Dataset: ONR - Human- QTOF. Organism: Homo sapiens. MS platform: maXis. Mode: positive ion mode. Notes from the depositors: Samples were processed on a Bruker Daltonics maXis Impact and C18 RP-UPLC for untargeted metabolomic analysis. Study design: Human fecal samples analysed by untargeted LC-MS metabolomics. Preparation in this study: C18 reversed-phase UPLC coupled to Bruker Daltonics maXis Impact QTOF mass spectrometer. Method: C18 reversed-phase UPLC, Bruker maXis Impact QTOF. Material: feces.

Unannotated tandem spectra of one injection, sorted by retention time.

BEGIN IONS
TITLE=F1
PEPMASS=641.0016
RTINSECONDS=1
602.0252 100
518.0013 9
END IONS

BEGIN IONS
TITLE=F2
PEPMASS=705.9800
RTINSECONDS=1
644.0106 100
705.9822 39
602.0217 35
645.0155 17
603.0267 10
685.9827 9
622.0259 6
88.0764 5
582.0131 5
538.0106 4
END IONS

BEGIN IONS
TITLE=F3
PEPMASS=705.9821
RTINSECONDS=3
644.0096 100
705.9827 40
645.0159 14
602.0274 11
622.0298 8
226.9509 5
END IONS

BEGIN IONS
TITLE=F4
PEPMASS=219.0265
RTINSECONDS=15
139.0498 100
121.0404 52
93.0458 19
98.9758 14
95.0590 10
140.0553 7
110.9752 7
148.0627 4
128.9855 4
119.0170 4
122.0411 4
182.9940 3
116.9847 3
158.0769 3
69.0356 3
85.0311 3
136.9285 3
73.0282 3
158.9994 2
201.0107 2
160.0615 2
116.0700 2
END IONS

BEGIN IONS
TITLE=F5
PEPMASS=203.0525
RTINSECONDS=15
102.0916 100
84.0810 27
203.0528 21
84.9604 18
98.9755 17
85.0663 14
98.0591 8
84.0464 7
116.9869 7
100.0744 5
113.0087 5
124.0361 5
95.0621 5
143.0190 5
103.0930 5
72.0827 5
140.0078 5
70.0635 4
94.9972 4
145.0438 4
162.9717 4
158.1178 4
END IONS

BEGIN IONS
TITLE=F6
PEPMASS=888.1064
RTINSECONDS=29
267.0843 100
644.0105 78
645.0073 21
267.1297 6
135.0057 6
268.0846 6
269.1027 5
622.0327 5
END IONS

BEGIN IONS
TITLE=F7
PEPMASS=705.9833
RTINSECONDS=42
644.0098 100
705.9772 61
602.0182 22
645.0219 12
84.9593 10
622.0256 9
685.9736 5
END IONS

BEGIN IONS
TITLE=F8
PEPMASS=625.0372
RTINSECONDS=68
622.0286 100
623.0318 17
540.0062 11
477.9893 4
558.0169 4
475.9941 3
393.9702 3
455.9872 2
END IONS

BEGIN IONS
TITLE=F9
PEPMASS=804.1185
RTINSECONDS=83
183.0992 100
181.0840 55
184.1010 13
644.0110 12
182.0847 5
705.9921 4
645.0245 4
268.9529 3
602.0170 3
END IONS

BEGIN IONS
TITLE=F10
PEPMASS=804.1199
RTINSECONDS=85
183.0988 100
181.0837 50
644.0085 16
182.0868 8
184.1008 4
165.0869 4
705.9828 4
END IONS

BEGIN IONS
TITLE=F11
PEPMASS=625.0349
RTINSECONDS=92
622.0286 100
623.0315 17
540.0062 11
477.9892 4
558.0165 4
475.9935 3
393.9703 2
455.9872 2
END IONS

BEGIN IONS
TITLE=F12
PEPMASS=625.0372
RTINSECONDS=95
622.0288 100
623.0321 17
540.0061 11
477.9894 4
558.0178 4
393.9712 2
475.9933 2
455.9882 2
END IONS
